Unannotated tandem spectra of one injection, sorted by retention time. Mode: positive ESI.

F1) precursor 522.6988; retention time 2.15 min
<pre>
[84.0265,8];
[84.0629,23];
[86.0782,81];
[101.0522,5];
[129.0814,26];
[130.0275,6];
[131.0967,14];
[148.0382,27];
[157.0734,6];
[185.0659,18];
[214.1270,6];
[215.1091,8];
[217.0531,7];
[225.0921,7];
[235.0619,24];
[239.1178,8];
[240.1022,9];
[242.1185,18];
[245.0441,6];
[314.0954,12];
[332.1024,100];
[333.1064,16];
[356.1420,28];
[373.1218,5];
[391.6747,10];
[392.1786,9];
[405.6718,7];
[431.1599,5];
[444.1876,5];
[466.1618,5];
[472.1848,22];
[473.1862,5];
[505.1916,5];
[513.6937,11];
[514.1957,9];
[522.6968,23]
</pre>

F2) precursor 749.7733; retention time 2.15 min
<pre>
[84.0626,6];
[86.0779,6];
[129.0812,8];
[131.0956,4];
[195.0477,5];
[215.1103,100];
[216.1119,14];
[243.1014,12];
[314.1365,5];
[332.1050,6];
[338.0909,4];
[413.1847,4];
[455.1573,29];
[456.1601,6];
[522.6989,20];
[523.1953,6];
[713.2856,5]
</pre>

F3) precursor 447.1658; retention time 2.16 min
<pre>
[84.0255,5];
[84.0613,3];
[86.0773,40];
[104.0318,28];
[181.0683,8];
[183.1213,26];
[201.0751,25];
[211.1141,14];
[212.1173,4];
[219.1013,12];
[229.0666,39];
[230.0700,4];
[231.0648,3];
[298.1331,3];
[316.1433,78];
[317.1458,7];
[324.1271,4];
[342.1384,45];
[343.1377,8];
[344.1398,4];
[447.1644,100]
</pre>

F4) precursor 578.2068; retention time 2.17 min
<pre>
[86.0781,13];
[110.0503,34];
[120.0255,61];
[120.0588,27];
[130.0634,14];
[148.0171,28];
[155.0676,27];
[167.0552,13];
[185.0652,25];
[203.0701,13];
[215.1074,31];
[216.0685,16];
[217.0931,42];
[226.0865,19];
[229.1210,82];
[235.0854,21];
[245.0944,28];
[266.0878,35];
[312.1425,17];
[314.1277,100];
[315.1310,15];
[331.1142,41];
[332.0837,24];
[332.1181,14];
[350.0915,45];
[363.1286,17];
[376.1414,50];
[419.6635,30];
[420.1623,16];
[428.1537,36];
[468.1837,14];
[514.2183,13];
[573.2346,14];
[575.2075,79];
[576.2120,53];
[578.2061,37]
</pre>

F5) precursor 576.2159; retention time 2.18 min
<pre>
[84.0249,11];
[86.0771,6];
[101.0479,7];
[110.0485,37];
[120.0253,6];
[120.0575,17];
[155.0660,27];
[166.0331,6];
[181.0687,7];
[207.0918,7];
[213.0894,16];
[215.1042,14];
[216.0899,6];
[217.0525,6];
[217.0862,33];
[226.0842,9];
[229.1191,12];
[235.0829,21];
[245.0910,18];
[249.0604,13];
[266.0841,35];
[314.1249,100];
[315.1285,16];
[331.1119,20];
[350.0843,6];
[363.1221,13];
[376.1286,5];
[405.6622,7];
[419.6583,27];
[420.1559,11];
[428.1502,19];
[468.1783,12];
[468.6735,8];
[500.1691,6];
[573.2295,6];
[576.2141,62]
</pre>

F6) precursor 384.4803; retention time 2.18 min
<pre>
[84.0250,25];
[84.0609,6];
[86.0768,21];
[101.0487,28];
[102.0317,5];
[110.0493,100];
[111.0518,6];
[155.0663,36];
[166.0351,7];
[181.0676,5];
[183.1189,12];
[191.0493,4];
[199.0760,6];
[202.0748,5];
[207.0913,15];
[208.0743,5];
[209.0560,5];
[217.0843,25];
[221.0690,6];
[235.0814,17];
[237.0895,5];
[248.0745,5];
[249.0593,17];
[252.1297,5];
[259.0952,23];
[266.0833,42];
[267.0903,5];
[270.7772,11];
[271.1118,6];
[296.1158,17];
[314.1234,14];
[315.1067,42];
[328.0954,6];
[345.1127,6];
[363.1236,82];
[364.1273,10]
</pre>

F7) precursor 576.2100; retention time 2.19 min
<pre>
[84.0232,7];
[86.0752,5];
[101.0484,11];
[110.0481,32];
[120.0564,11];
[155.0642,34];
[166.0312,7];
[181.0658,5];
[207.0883,7];
[213.0879,9];
[215.1036,6];
[217.0473,5];
[217.0823,38];
[218.0840,5];
[226.0783,6];
[229.1174,4];
[235.0799,25];
[237.0861,6];
[245.0886,21];
[249.0585,5];
[259.0927,6];
[266.0830,33];
[314.1204,100];
[315.1217,13];
[331.1077,14];
[350.0808,5];
[363.1216,16];
[419.6536,31];
[420.1544,19];
[420.6584,5];
[428.1478,20];
[468.1743,12];
[468.6744,10];
[500.1592,6];
[573.2234,10];
[576.2088,60]
</pre>

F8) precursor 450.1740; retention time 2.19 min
<pre>
[84.0229,9];
[86.0753,25];
[104.0285,5];
[110.0492,5];
[118.0618,5];
[128.0797,7];
[129.0759,5];
[138.0271,5];
[164.0780,9];
[183.1154,5];
[194.0846,6];
[203.0514,5];
[207.0784,6];
[212.0910,10];
[215.1040,12];
[221.0905,5];
[229.0825,6];
[230.1004,48];
[248.1094,5];
[253.0767,28];
[261.0759,6];
[283.0828,6];
[288.1450,10];
[315.1056,5];
[316.1397,5];
[366.1437,100];
[367.1459,15];
[378.1444,61];
[379.1474,10];
[396.1523,64];
[397.1520,9];
[414.1597,15];
[432.1670,27];
[433.1714,6];
[448.1530,5];
[450.1734,15]
</pre>

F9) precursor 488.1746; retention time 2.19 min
<pre>
[86.0758,29];
[98.0385,5];
[104.0294,12];
[116.0473,6];
[120.0563,37];
[126.0306,8];
[129.0786,5];
[130.0244,16];
[143.0903,6];
[147.0488,25];
[183.1171,28];
[198.0791,5];
[201.0719,5];
[211.1082,13];
[212.0933,5];
[215.1037,12];
[216.0859,16];
[217.0949,34];
[219.1002,5];
[227.0636,6];
[229.0621,11];
[229.1179,12];
[234.0956,5];
[243.0956,9];
[244.0895,49];
[245.0877,65];
[246.0915,8];
[260.1171,9];
[311.1479,6];
[316.1353,27];
[317.1421,6];
[341.1291,49];
[342.1309,20];
[357.1558,20];
[406.1730,8];
[488.1748,100]
</pre>

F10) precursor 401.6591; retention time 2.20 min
<pre>
[84.0587,32];
[86.0749,7];
[129.0748,14];
[130.0227,9];
[136.0456,19];
[147.0479,30];
[181.0989,7];
[183.1155,5];
[217.0782,5];
[227.0618,15];
[233.0865,6];
[244.0863,100];
[245.0888,11];
[261.0784,11];
[281.1485,7];
[299.1566,26];
[396.1946,11]
</pre>

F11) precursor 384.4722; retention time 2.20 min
<pre>
[84.0229,43];
[84.0589,20];
[86.0740,20];
[101.0478,24];
[102.0311,28];
[110.0464,100];
[120.0549,7];
[129.0757,11];
[130.0592,13];
[147.0839,18];
[155.0626,33];
[167.0498,42];
[181.0632,8];
[183.1143,12];
[185.0588,12];
[195.0407,31];
[196.0242,34];
[199.0700,8];
[207.0866,12];
[213.0481,11];
[217.0810,38];
[235.0768,17];
[237.0830,10];
[244.1230,93];
[245.1235,13];
[249.0557,13];
[259.0299,21];
[259.0922,14];
[266.0794,35];
[270.7695,13];
[277.0380,11];
[296.1092,21];
[314.1162,14];
[315.0977,36];
[342.1233,10];
[363.1166,70]
</pre>

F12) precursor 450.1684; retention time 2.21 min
<pre>
[84.0220,4];
[86.0746,27];
[110.0466,6];
[129.0773,6];
[164.0765,10];
[194.0861,8];
[195.0803,5];
[201.0872,10];
[207.0763,5];
[212.0922,10];
[221.0900,5];
[230.0985,32];
[231.0997,5];
[233.0904,5];
[248.1041,4];
[253.0748,26];
[254.0800,5];
[261.0775,11];
[283.0801,7];
[288.1418,10];
[301.0848,5];
[315.0989,9];
[366.1405,100];
[367.1444,16];
[378.1371,54];
[379.1409,8];
[396.1467,79];
[397.1500,8];
[414.1537,15];
[432.1623,30];
[433.1560,4];
[450.1713,10]
</pre>

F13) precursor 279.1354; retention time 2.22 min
<pre>
[84.0223,4];
[84.0583,22];
[86.0738,29];
[116.0439,100];
[117.0472,9];
[129.0733,45];
[130.0749,4];
[208.1194,8];
[212.0989,5];
[230.1050,23];
[231.1075,4];
[256.1156,4];
[270.1279,4]
</pre>

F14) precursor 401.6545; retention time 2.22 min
<pre>
[84.0208,13];
[84.0586,55];
[85.0622,5];
[86.0724,35];
[91.0301,11];
[101.0466,9];
[101.0828,5];
[110.0459,11];
[110.0717,6];
[115.0635,8];
[119.0216,5];
[127.0594,6];
[129.0741,39];
[130.0209,15];
[136.0435,39];
[147.0442,30];
[175.0565,6];
[181.0595,9];
[181.0995,12];
[182.0947,6];
[195.0744,6];
[197.0932,7];
[200.0750,6];
[200.1015,6];
[201.0861,7];
[209.0530,7];
[217.0773,16];
[227.0589,14];
[244.0844,100];
[245.0834,15];
[247.0654,8];
[261.0767,7];
[262.0783,7];
[282.1437,6];
[299.1568,21];
[396.1903,10]
</pre>

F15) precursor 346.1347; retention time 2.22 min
<pre>
[84.0212,6];
[84.0592,10];
[86.0730,100];
[87.0789,4];
[88.0187,4];
[104.0281,4];
[110.0450,10];
[118.0590,8];
[127.0561,15];
[129.0764,9];
[132.0720,10];
[142.0571,9];
[152.0409,4];
[183.0761,6];
[187.0713,78];
[201.0842,31];
[215.0616,19];
[229.0759,35];
[233.0689,32];
[234.0771,4]
</pre>

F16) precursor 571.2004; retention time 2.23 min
<pre>
[215.0956,13];
[230.0678,100];
[231.0705,10];
[243.0858,12];
[329.1180,8];
[342.1363,5];
[571.1999,4]
</pre>

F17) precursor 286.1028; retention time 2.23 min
<pre>
[84.0209,29];
[84.0575,9];
[86.0717,84];
[87.0315,14];
[87.0768,6];
[88.0148,15];
[102.0287,37];
[106.0221,8];
[110.0452,8];
[115.0606,11];
[116.0062,9];
[116.0424,9];
[120.0515,16];
[129.0366,18];
[129.0732,7];
[133.0301,19];
[169.0950,7];
[170.0816,10];
[197.0862,25];
[199.0449,5];
[206.1121,4];
[211.0777,8];
[212.0580,6];
[213.0440,77];
[214.0490,13];
[215.0544,5];
[215.0967,100];
[216.0960,8];
[217.0914,6];
[223.0948,5];
[225.0751,11];
[230.0713,14];
[243.0858,99];
[243.1322,4];
[244.0889,15];
[245.0822,11]
</pre>

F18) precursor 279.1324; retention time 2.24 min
<pre>
[84.0205,9];
[84.0567,22];
[86.0711,15];
[88.0162,9];
[95.0347,4];
[110.0452,8];
[116.0431,93];
[117.0542,6];
[119.0545,5];
[127.0564,4];
[129.0724,100];
[130.0562,5];
[130.0757,4];
[140.0742,5];
[156.0442,5];
[183.1119,8];
[208.1132,7];
[209.0923,5];
[213.1156,8];
[215.0954,14];
[227.0956,5];
[229.1046,4];
[230.1071,17];
[231.1064,10];
[248.0524,5];
[256.1152,10];
[257.1185,6];
[266.0709,4]
</pre>

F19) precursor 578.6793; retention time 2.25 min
<pre>
[84.0201,4];
[84.0560,5];
[86.0718,8];
[110.0422,6];
[120.0500,7];
[129.0714,9];
[139.0535,11];
[155.0577,6];
[167.0453,10];
[209.0468,16];
[217.0727,92];
[218.0774,8];
[226.0712,12];
[235.0685,5];
[243.0954,5];
[245.0760,8];
[266.0705,4];
[314.1058,23];
[315.1079,4];
[331.0934,7];
[337.0826,10];
[354.1053,7];
[428.1269,6];
[469.1082,5];
[519.1620,8];
[569.6747,4];
[575.1697,10];
[576.1771,17];
[576.6852,4];
[577.1738,4];
[578.6797,100]
</pre>

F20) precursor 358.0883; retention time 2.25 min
<pre>
[84.0198,23];
[84.0571,5];
[86.0712,100];
[87.0738,6];
[88.0145,11];
[110.0448,9];
[116.0415,10];
[129.0684,5];
[132.0700,94];
[133.0724,5];
[139.0164,6];
[155.0472,7];
[156.0427,9];
[181.0236,15];
[199.0275,18];
[201.0816,8];
[227.0199,29];
[229.0701,4];
[242.0971,5];
[247.0765,21];
[285.0619,5];
[294.0853,8];
[312.0951,7]
</pre>

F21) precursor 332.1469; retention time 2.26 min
<pre>
[86.0706,65];
[118.0556,7];
[142.0882,6];
[173.0884,6];
[187.1014,62];
[188.1051,6];
[197.0842,5];
[201.0770,6];
[215.0909,70];
[216.0941,9];
[219.0850,100];
[220.0863,7];
[314.1394,6];
[332.1475,8]
</pre>

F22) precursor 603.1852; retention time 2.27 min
<pre>
[86.0709,5];
[130.0181,6];
[136.0422,13];
[147.0410,15];
[169.0942,10];
[197.0839,11];
[227.0519,4];
[233.0773,6];
[244.0752,68];
[245.0760,7];
[261.0672,4];
[360.1134,6];
[407.1074,10];
[504.1386,6];
[603.1838,100]
</pre>

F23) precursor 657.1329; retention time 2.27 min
<pre>
[157.0594,9];
[185.0494,9];
[235.0401,10];
[314.0661,6];
[332.0746,100];
[333.0772,15];
[423.0955,5];
[510.1060,5];
[657.1427,4]
</pre>

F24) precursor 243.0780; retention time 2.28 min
<pre>
[84.0180,63];
[86.0698,97];
[87.0738,5];
[129.0320,4];
[132.0673,100];
[133.0708,5];
[141.0315,4];
[197.0817,82];
[198.0838,7];
[225.0709,5];
[243.0790,40]
</pre>

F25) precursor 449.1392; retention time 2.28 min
<pre>
[86.0695,10];
[143.0816,8];
[171.0713,5];
[187.0631,13];
[279.0702,100];
[280.0732,14]
</pre>

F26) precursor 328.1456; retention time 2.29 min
<pre>
[169.0903,9];
[197.0796,15];
[229.0988,100];
[230.1023,12];
[328.1460,25]
</pre>

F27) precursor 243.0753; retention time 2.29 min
<pre>
[84.0170,84];
[86.0686,89];
[132.0656,100];
[133.0708,6];
[197.0800,97];
[198.0833,6];
[243.0766,53]
</pre>

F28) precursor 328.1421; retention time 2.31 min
<pre>
[169.0887,9];
[197.0768,14];
[229.0963,100];
[230.0993,11];
[328.1419,23]
</pre>

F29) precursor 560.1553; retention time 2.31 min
<pre>
[86.0679,9];
[140.0323,4];
[203.0510,19];
[217.0630,100];
[218.0661,10];
[231.0401,29];
[330.1218,11];
[344.0963,11];
[560.1569,5]
</pre>

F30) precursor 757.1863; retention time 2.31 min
<pre>
[86.0669,2];
[102.0239,3];
[139.0462,2];
[157.0542,25];
[158.0593,2];
[167.0363,2];
[185.0432,19];
[195.0622,6];
[199.0568,11];
[215.0857,2];
[216.0430,2];
[217.0265,2];
[227.0464,17];
[234.0490,2];
[264.0675,5];
[282.0751,5];
[296.0485,2];
[296.0832,3];
[324.0752,9];
[331.0795,2];
[340.1023,3];
[383.0970,3];
[409.1464,4];
[411.0823,7];
[437.1271,3];
[454.1141,2];
[524.1440,9];
[525.1467,2];
[543.1483,3];
[573.1418,5];
[591.1388,2];
[638.1547,3];
[670.1829,2];
[671.1699,2];
[740.1735,2];
[757.1866,100]
</pre>

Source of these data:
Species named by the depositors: Homo sapiens
Instrument: maXis
This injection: setting: aerobic; strain: Staphylococcus epidermidis NIHLM023; extract: SPE, 100% methanol elution; medium: tryptic soy broth; material: culture supernatant; method: C18 reverse phase, positive ESI, maXis Impact HD
Study: HMP cultures full set
